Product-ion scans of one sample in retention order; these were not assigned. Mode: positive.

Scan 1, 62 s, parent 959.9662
101.0046 (3), 172.0715 (4), 233.1285 (4), 597.3690 (3), 697.5384 (3), 727.7048 (3), 730.8383 (3), 737.6174 (4), 775.5811 (3), 805.6377 (3), 817.4140 (3), 818.7974 (3), 829.2504 (3), 852.0002 (3), 928.2397 (3), 929.7139 (3), 959.9642 (100)

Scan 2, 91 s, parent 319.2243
62.0322 (8), 137.0901 (6), 162.9430 (8), 162.9740 (100), 163.9740 (8), 164.9723 (6), 180.9857 (41), 181.9798 (6), 182.9988 (6), 187.0026 (6), 205.0497 (7), 230.9152 (7), 240.9869 (19), 241.8667 (8), 250.1169 (9), 252.9610 (6), 258.9976 (4), 265.1266 (6), 275.9290 (8), 276.9218 (8), 278.1353 (7), 317.2097 (6), 319.2261 (4)

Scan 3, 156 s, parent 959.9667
233.1102 (8), 257.9810 (8), 259.0898 (9), 278.2085 (7), 372.8756 (9), 716.2815 (8), 775.7021 (7), 807.6726 (7), 815.1620 (8), 884.2818 (7), 894.9316 (7), 920.5726 (8), 956.5464 (7), 956.6633 (8), 958.0192 (5), 959.9691 (100)

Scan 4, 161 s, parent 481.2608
120.0471 (4), 203.9112 (4), 267.0681 (3), 280.0538 (4), 287.8851 (4), 291.1056 (4), 302.9599 (4), 313.2024 (4), 324.9807 (4), 326.8959 (3), 329.2139 (4), 337.0239 (3), 341.9048 (4), 350.1982 (3), 363.3783 (4), 371.2016 (4), 371.9996 (5), 393.2270 (4), 412.8930 (3), 413.1681 (4), 445.7844 (4), 447.0460 (4), 452.8680 (3), 478.2259 (3), 479.2488 (3), 481.2610 (100)

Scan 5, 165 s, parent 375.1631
108.9418 (5), 144.0810 (6), 168.0999 (6), 177.1180 (5), 209.9867 (4), 210.1136 (5), 215.0731 (5), 216.8954 (5), 245.9416 (5), 254.8701 (4), 277.1171 (5), 279.1917 (5), 281.9403 (5), 284.9411 (6), 297.0639 (4), 297.8647 (5), 299.1990 (5), 313.1565 (5), 323.9409 (5), 330.0124 (5), 331.1730 (7), 331.2103 (5), 340.1735 (6), 342.1910 (6), 349.1858 (5), 355.9586 (5), 373.1060 (5), 375.1623 (100)

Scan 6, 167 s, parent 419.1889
150.0288 (8), 156.0685 (11), 176.0522 (8), 185.1348 (8), 186.0911 (10), 214.9156 (9), 216.0288 (11), 218.0843 (8), 221.1430 (9), 277.9827 (9), 284.8808 (10), 289.1022 (8), 295.0411 (8), 299.9088 (10), 301.1648 (9), 305.1500 (9), 309.9542 (9), 311.1488 (10), 313.2166 (10), 323.7836 (10), 331.1453 (9), 345.3398 (9), 349.1824 (8), 373.1946 (8), 375.1967 (29), 402.1456 (9), 417.1832 (13), 419.1899 (100)

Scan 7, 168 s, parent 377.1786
125.0662 (6), 156.1431 (6), 164.9180 (6), 176.1262 (6), 195.0986 (7), 208.0963 (6), 250.2523 (7), 257.0100 (7), 259.9668 (6), 268.9940 (7), 282.0326 (6), 287.1443 (14), 288.1352 (6), 296.9691 (6), 298.2532 (6), 300.1329 (6), 304.2710 (6), 305.1601 (9), 305.8040 (6), 320.0056 (6), 329.8861 (6), 331.1069 (6), 332.0949 (6), 332.1711 (6), 337.1100 (6), 339.0844 (8), 375.1617 (72), 377.1767 (100)

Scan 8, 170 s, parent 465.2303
84.9668 (8), 143.0851 (6), 191.0609 (5), 208.0676 (5), 211.0670 (6), 216.9748 (6), 245.0904 (6), 275.0967 (6), 282.9124 (7), 299.1890 (5), 318.1392 (7), 332.0841 (5), 344.1389 (5), 373.6525 (6), 385.9949 (5), 391.1187 (5), 393.2069 (23), 394.2133 (9), 400.2356 (6), 409.6603 (6), 417.6957 (6), 419.2178 (6), 441.2036 (5), 452.2079 (5), 462.2308 (5), 462.7179 (7), 463.2073 (9), 465.2321 (100)

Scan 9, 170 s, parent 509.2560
92.0700 (8), 141.0001 (10), 144.9745 (8), 156.1780 (8), 181.0521 (9), 195.1069 (8), 200.1094 (8), 223.0592 (8), 284.2967 (8), 293.0004 (8), 314.8321 (8), 315.0900 (9), 344.2238 (8), 353.9817 (9), 369.9797 (8), 381.3983 (9), 393.0063 (10), 396.9738 (10), 409.0723 (8), 421.1237 (8), 433.2381 (10), 437.2380 (33), 439.2701 (10), 447.2063 (8), 458.1740 (8), 507.2413 (17), 507.3224 (15), 509.2601 (100)

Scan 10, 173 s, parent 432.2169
99.0578 (10), 137.1064 (7), 153.0571 (7), 181.9584 (9), 194.1156 (8), 199.1167 (7), 211.0583 (7), 217.1037 (8), 236.1008 (7), 241.1151 (7), 260.8725 (8), 294.1188 (8), 323.0641 (9), 325.0275 (9), 335.1049 (7), 349.0633 (7), 386.8359 (8), 391.1106 (7), 392.0835 (9), 401.2122 (7), 401.9980 (9), 402.0618 (8), 407.1848 (9), 410.8736 (8), 413.1602 (8), 430.2036 (7), 430.2562 (7), 432.2149 (100)

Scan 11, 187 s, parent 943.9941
137.0925 (8), 248.1472 (7), 250.1138 (8), 274.0874 (7), 299.0822 (11), 337.1630 (7), 357.0890 (7), 364.0087 (9), 379.1549 (8), 404.1718 (7), 414.1844 (9), 440.2383 (8), 448.2085 (7), 449.2035 (7), 451.0573 (9), 489.4582 (9), 512.2087 (7), 531.8025 (8), 537.2784 (8), 683.1886 (7), 698.8477 (9), 728.7949 (8), 772.2733 (9), 808.8948 (8), 853.6914 (9), 857.3473 (8), 892.1650 (8), 943.9927 (100)

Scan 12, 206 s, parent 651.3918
131.8353 (5), 135.0819 (5), 138.9703 (4), 195.8306 (5), 226.9524 (6), 252.1231 (5), 303.1509 (4), 305.1259 (5), 315.1361 (4), 393.2236 (4), 398.2758 (4), 417.2202 (5), 419.0272 (5), 440.2177 (5), 482.1763 (5), 489.3000 (4), 515.2994 (4), 540.8278 (5), 553.1492 (5), 566.1159 (4), 576.4914 (5), 583.9897 (6), 584.0474 (6), 585.8959 (5), 607.5991 (4), 648.3525 (4), 649.3404 (6), 651.3950 (100)

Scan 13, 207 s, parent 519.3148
113.0581 (5), 135.0055 (5), 161.9842 (4), 203.0823 (5), 253.0719 (5), 283.0430 (4), 288.1184 (5), 300.8369 (5), 322.1555 (4), 323.1215 (4), 332.0733 (5), 333.1913 (4), 376.2694 (5), 396.8787 (4), 420.8256 (4), 451.4984 (7), 480.4894 (5), 481.3373 (5), 489.4972 (4), 495.1639 (4), 497.1456 (4), 497.4874 (4), 498.4964 (12), 507.4953 (10), 507.5484 (5), 517.2437 (7), 517.8142 (5), 519.3109 (100)

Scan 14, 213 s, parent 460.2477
174.0889 (7), 188.0494 (6), 191.0444 (5), 193.0192 (5), 239.1075 (5), 246.0761 (5), 259.0788 (6), 261.0992 (5), 269.1084 (5), 287.1632 (5), 295.8145 (6), 312.2278 (6), 324.1671 (6), 325.1677 (6), 344.8557 (5), 351.9028 (5), 354.2439 (5), 390.8866 (6), 397.1996 (5), 399.1580 (5), 412.0325 (6), 418.7012 (6), 436.3924 (5), 441.3082 (6), 451.7256 (5), 457.1735 (5), 458.1631 (7), 460.2475 (100)

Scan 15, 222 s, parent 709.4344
97.0259 (5), 148.9896 (4), 197.0801 (5), 205.0354 (5), 234.0958 (5), 251.0621 (4), 301.1993 (4), 303.1056 (4), 368.8625 (4), 380.1165 (4), 419.2386 (5), 421.1807 (4), 425.2260 (4), 437.1911 (12), 438.1853 (7), 453.8938 (5), 463.1376 (5), 512.7989 (5), 533.4560 (4), 551.3016 (4), 552.3251 (4), 574.2231 (5), 607.7064 (4), 619.3657 (5), 705.4823 (4), 706.3125 (4), 707.8685 (5), 709.4340 (100)

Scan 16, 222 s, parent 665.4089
221.1341 (5), 228.1591 (5), 231.0877 (4), 239.1720 (4), 249.1483 (4), 277.0245 (4), 319.2263 (3), 331.1924 (4), 389.2039 (3), 415.8427 (3), 437.1936 (15), 438.1922 (6), 440.1964 (4), 451.0910 (4), 503.8600 (4), 504.8032 (4), 507.2808 (4), 508.0774 (3), 511.1236 (5), 526.1399 (3), 529.1482 (4), 529.3359 (4), 537.0246 (4), 573.5985 (3), 577.1061 (4), 586.2759 (4), 665.4094 (100)

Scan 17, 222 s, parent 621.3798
99.0538 (5), 233.8979 (6), 299.2026 (6), 335.9981 (8), 348.9406 (7), 350.9101 (5), 354.2287 (6), 378.2717 (7), 395.2347 (5), 405.0245 (5), 437.1851 (7), 438.2005 (8), 443.1579 (6), 463.2618 (5), 498.9398 (6), 528.6904 (6), 547.1917 (9), 566.1208 (4), 574.1325 (5), 581.0636 (6), 621.3820 (100)

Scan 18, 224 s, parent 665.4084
173.1881 (2), 193.0412 (2), 297.1852 (2), 309.1929 (2), 331.1526 (2), 341.9197 (2), 379.2362 (2), 395.3020 (2), 400.6543 (2), 437.0951 (3), 437.1958 (16), 437.8194 (2), 438.1942 (6), 438.8612 (2), 448.3265 (2), 462.8807 (2), 468.7983 (2), 499.2423 (2), 518.3531 (2), 524.8214 (2), 544.2440 (2), 559.6556 (2), 588.7750 (2), 619.9504 (2), 621.3040 (2), 636.8337 (2), 647.6884 (2), 665.4077 (100)

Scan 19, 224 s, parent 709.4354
180.9369 (2), 185.1592 (3), 299.1717 (2), 376.9258 (2), 408.4284 (2), 429.6537 (2), 437.1891 (10), 438.2033 (3), 439.1977 (2), 444.0760 (2), 453.1605 (2), 470.7760 (2), 491.9050 (2), 523.9235 (2), 543.2879 (3), 550.9975 (2), 551.3166 (2), 552.3251 (2), 584.1287 (2), 592.7273 (2), 600.7105 (3), 619.7968 (2), 620.7448 (2), 632.4915 (3), 694.6920 (2), 706.3549 (2), 709.4347 (100)

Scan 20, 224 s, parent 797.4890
135.0031 (6), 185.1510 (7), 251.1631 (5), 290.0506 (6), 296.8456 (7), 356.1042 (6), 360.0890 (7), 389.2039 (5), 401.2202 (5), 426.2157 (6), 434.2494 (6), 437.1967 (10), 437.8861 (8), 449.2414 (5), 464.4836 (6), 509.9185 (5), 533.3044 (4), 534.6980 (5), 585.0670 (4), 647.2883 (7), 654.8145 (4), 685.6827 (6), 699.3582 (6), 704.7583 (5), 713.9927 (5), 715.3282 (7), 754.3383 (6), 797.4881 (100)

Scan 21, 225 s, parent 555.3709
117.9584 (10), 133.0905 (10), 141.1301 (10), 177.1075 (10), 185.1530 (100), 186.1579 (20), 215.0908 (13), 217.1565 (9), 242.1392 (9), 251.0747 (12), 265.1396 (10), 273.2148 (10), 279.1188 (10), 297.1303 (12), 317.2380 (11), 321.9275 (10), 409.2292 (10), 412.8407 (10), 426.8364 (9), 483.8819 (12), 497.2564 (10), 519.4775 (12), 519.9630 (11), 528.4954 (14), 529.4825 (10), 530.0231 (11), 536.5174 (13), 547.1359 (10)

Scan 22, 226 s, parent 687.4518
117.0910 (9), 133.1111 (8), 147.0379 (7), 167.0309 (9), 185.1533 (100), 186.1542 (14), 187.1599 (8), 229.2186 (9), 233.9983 (10), 245.0935 (9), 251.1157 (9), 255.8881 (10), 265.1818 (10), 317.2309 (16), 352.2125 (9), 353.2143 (8), 437.1942 (30), 438.1892 (12), 439.2615 (10), 443.5225 (8), 455.1880 (7), 567.5844 (10), 599.4233 (9), 603.9295 (7), 621.3828 (11), 637.3411 (9), 683.4070 (8), 687.4501 (18)

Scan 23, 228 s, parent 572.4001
174.9816 (20), 180.1051 (16), 182.0522 (19), 183.0634 (20), 185.1523 (100), 186.1561 (18), 191.9420 (18), 252.9134 (16), 317.1988 (20), 317.2272 (19), 338.8753 (16), 363.2000 (16), 364.3844 (19), 367.1365 (24), 376.8599 (16), 403.3757 (25), 437.1924 (40), 444.1051 (17), 453.1560 (17), 462.4908 (17), 472.8769 (18), 479.1778 (18), 492.1384 (18), 516.7816 (21), 555.3657 (20), 556.3570 (25), 569.6628 (20), 572.4050 (64)

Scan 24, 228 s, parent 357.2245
135.0562 (8), 135.1192 (7), 137.0504 (6), 159.1091 (7), 164.0398 (5), 167.0873 (6), 173.1273 (6), 177.0730 (5), 178.9027 (7), 195.0845 (7), 200.1487 (6), 201.1156 (6), 231.1390 (6), 242.1855 (6), 243.1249 (5), 247.1667 (6), 259.8062 (6), 267.0518 (7), 269.0950 (5), 272.8891 (6), 277.1734 (11), 282.8954 (6), 289.1799 (6), 292.2239 (5), 317.1102 (8), 333.7216 (6), 355.7210 (6), 357.2265 (100)

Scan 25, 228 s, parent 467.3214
77.0843 (9), 101.0485 (6), 119.0916 (6), 131.0820 (11), 132.8494 (7), 133.1019 (6), 177.1161 (7), 185.1529 (100), 186.1571 (11), 215.0936 (12), 221.1419 (6), 223.0947 (7), 229.1841 (7), 260.1207 (7), 269.1113 (6), 275.0634 (7), 288.9160 (7), 303.1435 (7), 323.8622 (8), 327.1982 (7), 345.1710 (7), 361.0298 (7), 388.9053 (6), 392.1896 (7), 392.8363 (7), 403.2438 (7), 438.2024 (8), 465.3244 (8)

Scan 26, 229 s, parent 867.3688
226.9790 (3), 321.1670 (4), 397.1954 (3), 437.1943 (5), 452.8127 (3), 453.1680 (100), 454.1717 (18), 455.1698 (18), 666.0666 (3)

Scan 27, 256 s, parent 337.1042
76.0117 (10), 99.0816 (10), 111.1132 (10), 143.0757 (11), 145.0609 (9), 171.8811 (10), 197.9810 (10), 200.9635 (11), 201.0454 (13), 201.1329 (9), 215.0151 (10), 221.1165 (11), 233.1468 (10), 257.9882 (10), 261.1377 (13), 273.1888 (13), 274.1864 (10), 275.9955 (14), 290.9226 (11), 293.9792 (10), 299.1646 (10), 300.9233 (10), 301.2065 (11), 303.1405 (10), 319.2298 (17), 330.9247 (10), 335.2801 (11), 337.1046 (100)

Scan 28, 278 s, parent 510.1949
136.0458 (7), 149.0383 (8), 151.0105 (7), 166.0933 (8), 208.1250 (8), 210.0475 (7), 213.1337 (8), 215.1434 (8), 222.1442 (7), 234.1233 (9), 244.1845 (10), 293.2072 (9), 352.9302 (8), 359.2437 (11), 376.0223 (9), 376.2423 (8), 380.2158 (9), 384.2138 (8), 391.9181 (7), 398.2292 (21), 399.2356 (14), 411.8466 (10), 428.2152 (8), 432.7991 (7), 451.0193 (9), 478.8689 (7), 508.3019 (9), 510.1928 (100)

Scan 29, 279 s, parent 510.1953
131.0866 (8), 213.1510 (8), 219.0995 (7), 235.1108 (10), 271.1378 (8), 276.1538 (7), 284.1254 (8), 290.1217 (14), 299.1509 (7), 301.1094 (8), 318.1212 (12), 358.2383 (11), 360.6707 (8), 376.2509 (11), 377.2369 (8), 380.2201 (8), 386.8945 (7), 398.2269 (15), 399.2320 (14), 406.8851 (7), 407.3509 (8), 411.3658 (8), 411.8705 (9), 431.0243 (8), 435.8391 (10), 484.2626 (9), 489.4975 (7), 510.1946 (100)

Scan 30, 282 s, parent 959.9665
205.0811 (7), 289.1125 (5), 317.7346 (6), 333.1477 (7), 361.2344 (6), 391.2368 (5), 394.0448 (6), 461.2423 (6), 471.3205 (5), 497.0835 (6), 553.7435 (6), 558.7145 (5), 595.7793 (6), 711.2195 (6), 720.8112 (7), 723.0787 (6), 749.3015 (8), 799.8858 (5), 838.7598 (5), 842.6436 (5), 844.6612 (5), 862.8286 (7), 863.9456 (5), 874.3314 (5), 875.5853 (5), 882.6965 (6), 899.6477 (5), 959.9666 (100)

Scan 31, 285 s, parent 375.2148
95.0929 (9), 140.0352 (7), 165.0562 (8), 166.0934 (7), 183.1794 (7), 189.0725 (7), 191.0884 (7), 209.1230 (7), 234.0168 (7), 234.2025 (8), 235.1315 (8), 243.1469 (7), 252.0472 (8), 255.1374 (7), 272.8927 (8), 277.1804 (7), 289.2581 (9), 290.1830 (11), 307.0933 (7), 307.3654 (7), 310.9735 (8), 312.9457 (7), 331.1868 (11), 352.0895 (8), 357.2141 (7), 373.1929 (44), 373.2399 (9), 375.2136 (100)

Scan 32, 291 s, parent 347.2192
135.0748 (6), 136.0435 (7), 137.0971 (7), 140.1458 (6), 146.0718 (7), 177.1049 (6), 184.8424 (7), 189.1645 (7), 235.1253 (9), 236.1314 (6), 249.1107 (7), 259.0851 (7), 261.1068 (15), 270.9529 (7), 280.9871 (8), 291.1533 (7), 292.8913 (6), 299.0925 (7), 305.0284 (6), 305.9011 (6), 320.8999 (12), 322.0454 (8), 329.2398 (6), 337.2141 (7), 344.2311 (7), 345.1908 (10), 345.2474 (13), 347.2194 (100)

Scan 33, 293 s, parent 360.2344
71.0979 (4), 105.0693 (5), 116.1303 (4), 117.0717 (4), 129.0708 (4), 131.0890 (5), 132.0913 (4), 146.1054 (4), 148.1042 (4), 152.0517 (4), 166.0753 (4), 197.1407 (4), 206.9523 (5), 214.9682 (5), 220.1289 (5), 231.0302 (4), 267.1625 (4), 273.1852 (5), 275.1291 (4), 292.9084 (4), 315.1075 (4), 317.1069 (4), 332.9297 (5), 334.8718 (4), 343.2359 (4), 350.2245 (4), 358.1417 (6), 360.2354 (100)

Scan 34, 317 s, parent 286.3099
108.0566 (32), 109.0998 (35), 131.1094 (32), 132.0615 (41), 134.9476 (49), 159.1167 (33), 183.1200 (41), 188.1530 (47), 190.0607 (54), 207.1670 (43), 225.8860 (43), 226.9162 (42), 243.1747 (42), 243.2895 (32), 244.9283 (42), 248.9253 (32), 275.1295 (49), 275.1626 (50), 282.2866 (36), 283.0194 (41), 284.2947 (56), 286.3092 (100)

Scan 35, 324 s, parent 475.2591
174.0909 (5), 174.9342 (4), 175.0843 (4), 185.0481 (4), 193.0550 (4), 199.0633 (4), 213.0726 (5), 219.1407 (4), 229.0730 (6), 236.9028 (5), 254.0892 (5), 263.0888 (4), 315.2417 (5), 320.0411 (4), 353.1960 (15), 360.9168 (4), 371.2045 (6), 373.8639 (4), 390.1428 (5), 392.3869 (4), 394.1038 (5), 409.2355 (4), 411.2663 (8), 411.3174 (6), 429.4432 (5), 433.3166 (4), 445.2552 (4), 475.2605 (100)

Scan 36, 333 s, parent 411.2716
156.0403 (3), 169.0471 (2), 240.1345 (3), 281.1366 (75), 282.1396 (17), 393.2605 (5), 409.2190 (3), 411.2719 (100)

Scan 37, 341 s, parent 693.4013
60.9972 (8), 145.1039 (7), 156.9923 (6), 220.9299 (6), 223.0858 (6), 258.8992 (7), 275.1461 (6), 335.1376 (6), 365.1308 (6), 368.3886 (8), 381.6819 (7), 385.2247 (6), 387.2472 (7), 393.2361 (6), 424.8854 (7), 479.2172 (6), 500.7420 (6), 532.2155 (7), 536.1117 (6), 536.7894 (6), 561.1397 (7), 599.9984 (6), 603.3787 (7), 621.3824 (19), 627.8099 (6), 637.0898 (6), 645.8914 (6), 693.4017 (100)

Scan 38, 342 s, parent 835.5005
137.0597 (8), 189.1233 (9), 279.0753 (8), 279.1884 (7), 345.2582 (8), 365.1180 (9), 372.0725 (9), 444.2434 (9), 456.3137 (10), 463.2401 (8), 605.7548 (12), 615.3102 (7), 634.8855 (5), 638.3258 (7), 659.7176 (10), 668.6942 (8), 709.3727 (8), 720.4470 (9), 727.2906 (9), 755.0759 (8), 755.3165 (7), 757.1665 (8), 777.9933 (8), 807.9773 (10), 832.4990 (8), 835.4991 (100)

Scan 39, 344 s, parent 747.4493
183.1334 (7), 192.1158 (6), 205.0866 (8), 206.0283 (7), 259.1265 (6), 261.1456 (6), 329.1777 (6), 352.2496 (7), 366.1608 (7), 380.2560 (6), 382.2458 (7), 387.2465 (7), 392.0162 (6), 403.2517 (7), 441.2950 (8), 444.6546 (6), 450.2299 (6), 461.0708 (7), 461.1648 (8), 474.9348 (6), 503.1451 (6), 566.4039 (8), 619.5336 (7), 659.6971 (7), 667.1973 (8), 672.2656 (7), 745.4592 (6), 747.4468 (100)

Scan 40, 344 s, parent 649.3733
143.0802 (7), 199.0941 (5), 219.0905 (5), 235.1291 (6), 257.0768 (7), 284.1823 (6), 299.9775 (5), 331.1911 (5), 337.1042 (6), 364.6846 (6), 368.8278 (6), 375.2174 (6), 385.2323 (5), 393.8784 (6), 407.1821 (5), 431.0323 (6), 507.7720 (6), 517.1163 (6), 541.2204 (5), 542.7495 (5), 560.3445 (7), 577.3360 (14), 577.4035 (6), 578.3616 (5), 583.3155 (5), 606.7104 (7), 617.8900 (5), 649.3770 (100)

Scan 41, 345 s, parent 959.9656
133.9828 (9), 223.1036 (9), 249.1608 (8), 289.0852 (12), 325.1602 (11), 358.1992 (10), 359.2145 (9), 361.2228 (9), 375.2544 (12), 380.1941 (9), 400.3833 (9), 405.2567 (9), 432.1035 (12), 462.0202 (8), 501.6642 (9), 640.2585 (14), 688.7086 (9), 733.4066 (11), 791.6711 (8), 823.7592 (9), 833.9299 (10), 842.3021 (9), 858.5129 (9), 902.6703 (10), 908.9300 (8), 918.3632 (10), 957.9622 (8), 959.9592 (100)

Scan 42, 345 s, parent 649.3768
83.9315 (6), 123.0489 (6), 140.1599 (6), 164.0755 (5), 192.0690 (5), 261.9698 (7), 296.8626 (6), 314.1754 (6), 324.1238 (6), 339.2418 (5), 341.2059 (5), 360.2324 (6), 376.2189 (5), 387.2626 (6), 403.2479 (6), 403.2758 (7), 431.1524 (5), 444.9612 (5), 450.8711 (6), 466.8543 (6), 492.2669 (6), 530.8159 (5), 557.8112 (5), 559.3459 (13), 561.2622 (6), 561.3376 (11), 577.3583 (9), 649.3749 (100)

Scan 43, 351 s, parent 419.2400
123.0710 (6), 151.9364 (7), 164.0858 (6), 179.0675 (17), 193.0885 (11), 207.1031 (6), 219.1002 (100), 220.1022 (16), 221.1091 (7), 224.0531 (7), 233.1163 (9), 235.0948 (8), 247.1332 (15), 248.1358 (10), 251.1031 (6), 268.1198 (7), 273.1455 (35), 313.1568 (6), 325.1352 (6), 338.2310 (6), 338.8535 (6), 339.2123 (9), 339.2567 (7), 367.0796 (7), 376.2442 (7), 385.2288 (9), 417.2227 (9), 419.2410 (11)

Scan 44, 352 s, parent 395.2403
110.0342 (3), 137.0567 (4), 147.1586 (3), 166.8534 (4), 192.1104 (3), 215.0542 (3), 221.1167 (4), 223.1334 (7), 230.0903 (4), 233.1520 (4), 235.1304 (43), 236.1364 (7), 249.1475 (19), 250.1543 (4), 251.1240 (4), 253.1541 (4), 294.6891 (4), 307.1480 (9), 335.1887 (5), 343.2218 (5), 359.2254 (11), 361.2366 (36), 362.2348 (6), 363.2513 (5), 377.2345 (3), 393.2173 (5), 393.2652 (4), 395.2404 (100)

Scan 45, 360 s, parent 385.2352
107.0905 (4), 133.0651 (3), 145.1038 (3), 149.0940 (3), 160.0822 (3), 161.0986 (3), 171.1197 (3), 187.0706 (3), 197.1359 (3), 210.1050 (4), 230.8879 (3), 240.9573 (3), 253.1350 (3), 256.2000 (3), 259.1201 (3), 283.0126 (4), 284.2293 (4), 295.8586 (3), 301.1749 (3), 304.2014 (3), 332.9004 (3), 352.0143 (3), 357.0548 (3), 370.9255 (3), 383.1914 (3), 383.2251 (5), 383.2770 (3), 385.2328 (100)

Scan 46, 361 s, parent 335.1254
97.0651 (12), 124.1197 (6), 125.0950 (6), 133.0647 (6), 147.0988 (7), 155.0580 (6), 173.0570 (6), 175.1079 (6), 177.1312 (7), 187.1223 (6), 195.9138 (6), 205.1245 (7), 218.1988 (6), 232.9270 (6), 243.1714 (15), 244.1821 (7), 247.1666 (8), 258.2834 (9), 271.1759 (10), 285.1427 (6), 285.2200 (7), 289.1163 (7), 289.1783 (11), 291.1890 (7), 304.8995 (7), 313.1812 (9), 333.2345 (10), 335.1258 (100)

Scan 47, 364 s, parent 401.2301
109.1038 (6), 119.0872 (5), 164.1646 (4), 173.0909 (5), 179.0689 (5), 213.1685 (4), 217.0871 (5), 220.1040 (8), 234.1228 (6), 235.1503 (4), 262.7626 (6), 269.1543 (9), 272.1382 (5), 275.1304 (7), 296.2968 (5), 301.1388 (10), 303.1086 (6), 313.1387 (5), 315.1572 (6), 333.2043 (5), 335.1268 (7), 347.6623 (5), 357.7130 (5), 385.2264 (6), 386.2393 (5), 399.2113 (6), 399.2703 (30), 401.2289 (100)

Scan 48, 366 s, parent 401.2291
177.0624 (4), 178.1006 (6), 219.1006 (7), 231.1692 (4), 244.1719 (4), 245.1681 (5), 250.1703 (4), 264.1131 (5), 268.1360 (4), 272.1531 (5), 275.1228 (5), 279.3414 (4), 285.1528 (4), 289.1719 (7), 298.8789 (4), 301.1409 (4), 331.2465 (5), 335.1234 (12), 338.2527 (5), 357.2044 (6), 361.1823 (6), 362.2487 (4), 371.2126 (7), 398.2673 (8), 398.9150 (4), 399.2717 (31), 399.3285 (6), 401.2276 (100)

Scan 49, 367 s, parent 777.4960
54.0356 (10), 155.0700 (10), 169.0484 (11), 215.0937 (10), 239.0889 (9), 243.1206 (12), 257.1377 (12), 269.1801 (11), 287.1226 (10), 322.2419 (9), 343.0394 (10), 369.2448 (12), 375.1990 (9), 395.1081 (12), 435.2251 (11), 457.2839 (10), 539.4720 (10), 549.2827 (11), 550.2922 (10), 564.2912 (12), 577.3044 (14), 596.8581 (11), 685.8495 (10), 709.8610 (10), 743.4775 (11), 754.6663 (10), 774.4696 (11), 777.4906 (100)

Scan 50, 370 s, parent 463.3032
144.0319 (5), 155.0656 (6), 156.0859 (7), 175.1081 (5), 179.0065 (6), 191.0526 (6), 196.0840 (6), 205.0555 (6), 206.1114 (5), 235.1293 (5), 242.9637 (7), 271.0938 (7), 287.1597 (6), 296.0472 (6), 296.8525 (6), 300.0675 (5), 308.1160 (6), 310.8716 (6), 365.1412 (6), 365.1906 (6), 401.2052 (7), 420.4989 (5), 426.8159 (5), 431.2849 (5), 432.1699 (5), 460.7892 (7), 461.2527 (6), 463.3042 (100)

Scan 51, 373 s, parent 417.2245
124.9884 (15), 177.0867 (12), 179.0689 (22), 179.1104 (13), 203.0681 (14), 215.1018 (19), 217.1173 (18), 219.1034 (32), 233.1168 (31), 247.1240 (29), 259.1304 (17), 274.1116 (18), 275.1276 (13), 287.1569 (32), 290.1422 (13), 291.1195 (24), 292.1211 (20), 301.1332 (13), 331.1344 (14), 332.1640 (24), 371.1850 (100), 372.1852 (28), 383.2158 (19), 399.2243 (15), 414.3182 (13), 415.1763 (13), 415.2100 (16), 417.2238 (48)

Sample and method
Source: Cyanobacteria
Instrument: maXis
Preparation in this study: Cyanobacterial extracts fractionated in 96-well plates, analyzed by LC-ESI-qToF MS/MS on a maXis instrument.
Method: LC-ESI-qToF MS/MS, maXis
Data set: Cyanobacteria
